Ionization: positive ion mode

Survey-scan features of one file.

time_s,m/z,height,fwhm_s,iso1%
575,245.884,1.2e1,8,-
575,126.965,1.2e1,10,-
575,185.985,7.1e0,5,-
576,165.988,4.6e0,11,-
576,100.444,4.1e0,10,-
579,142.991,1.7e1,5,-
579,267.907,1.7e1,7,-
579,119.958,1.5e1,13,-
580,128.953,1.4e1,15,-
581,304.867,9.1e0,6,-
581,186.924,8.9e0,13,-
581,316.280,7.1e0,7,-
581,121.068,4.1e0,16,-
582,184.929,1.5e1,8,-
582,388.187,3.0e0,7,-
583,181.924,1.6e1,27,-
583,102.507,1.6e1,21,-
583,291.888,1.4e1,19,-
583,176.952,5.1e0,10,-
584,250.859,1.2e1,7,-
584,238.905,4.1e0,8,-
585,141.989,1.5e1,9,-
586,102.009,9.9e0,10,-
586,444.765,5.1e0,8,-
586,127.970,4.1e0,11,-
587,128.955,1.5e1,12,-
587,153.131,1.3e1,4,-
588,108.963,1.5e1,10,-
590,245.882,1.7e1,9,-
590,300.866,8.1e0,13,-
591,135.969,1.8e1,15,-
591,295.897,7.1e0,10,-
592,112.957,1.7e1,10,-
592,102.511,1.2e1,9,-
592,179.074,5.1e0,7,-
593,109.967,1.6e1,15,-
593,153.127,1.0e1,10,-
594,185.920,1.7e1,6,-
594,110.977,7.2e0,11,-
594,100.344,5.1e0,10,-
595,130.965,1.2e1,12,-
595,189.927,1.0e1,6,-
595,128.031,8.1e0,11,-
596,142.990,2.1e1,7,-
596,153.961,1.6e1,11,-
596,101.044,6.1e0,15,-
597,119.958,1.3e1,6,-
597,304.865,8.1e0,7,-
598,112.959,1.7e1,10,-
598,146.959,6.1e0,4,-
598,100.742,4.1e0,15,-
599,293.891,9.1e0,6,-
599,103.963,8.1e0,18,-
599,126.972,8.1e0,14,-
599,100.375,6.1e0,11,-
600,178.994,1.7e1,11,-
600,391.285,1.4e1,14,-
600,250.863,1.3e1,10,-
600,101.066,1.0e1,4,-
600,144.989,6.1e0,5,-
601,158.003,1.3e1,9,-
601,181.925,1.2e1,5,-
602,149.024,7.1e0,15,-
602,155.976,6.1e0,8,-
603,156.986,1.1e1,10,-
603,111.520,1.0e1,8,-
604,142.995,1.6e1,5,-
604,284.901,7.8e0,9,-
604,260.889,4.6e0,10,-
605,103.965,7.1e0,9,-
605,109.511,7.1e0,6,-
605,202.420,3.0e0,5,-
606,444.855,4.1e0,7,-
607,147.958,1.2e1,7,-
608,102.509,1.8e1,9,-
608,100.962,1.7e1,6,-
608,135.120,1.4e1,10,-
608,135.966,1.4e1,10,-
608,293.881,1.2e1,5,-
608,291.883,1.1e1,9,-
608,209.188,9.1e0,9,-
608,121.102,7.1e0,7,-
608,332.278,5.1e0,10,-
609,185.987,1.1e1,13,-
610,184.923,1.6e1,10,-
610,181.929,1.4e1,7,-
611,111.119,1.1e1,8,-
611,177.057,4.1e0,8,-
613,185.923,1.6e1,14,-
613,128.030,8.1e0,11,-
613,155.970,5.9e0,13,-
614,241.885,1.8e1,16,-
614,391.279,1.5e1,9,-
614,189.923,1.3e1,10,-
615,184.927,1.6e1,7,-
615,100.962,1.4e1,7,-
615,306.891,7.7e0,10,-
616,101.074,1.4e1,17,-
616,116.971,1.2e1,13,-
616,102.007,8.1e0,8,-
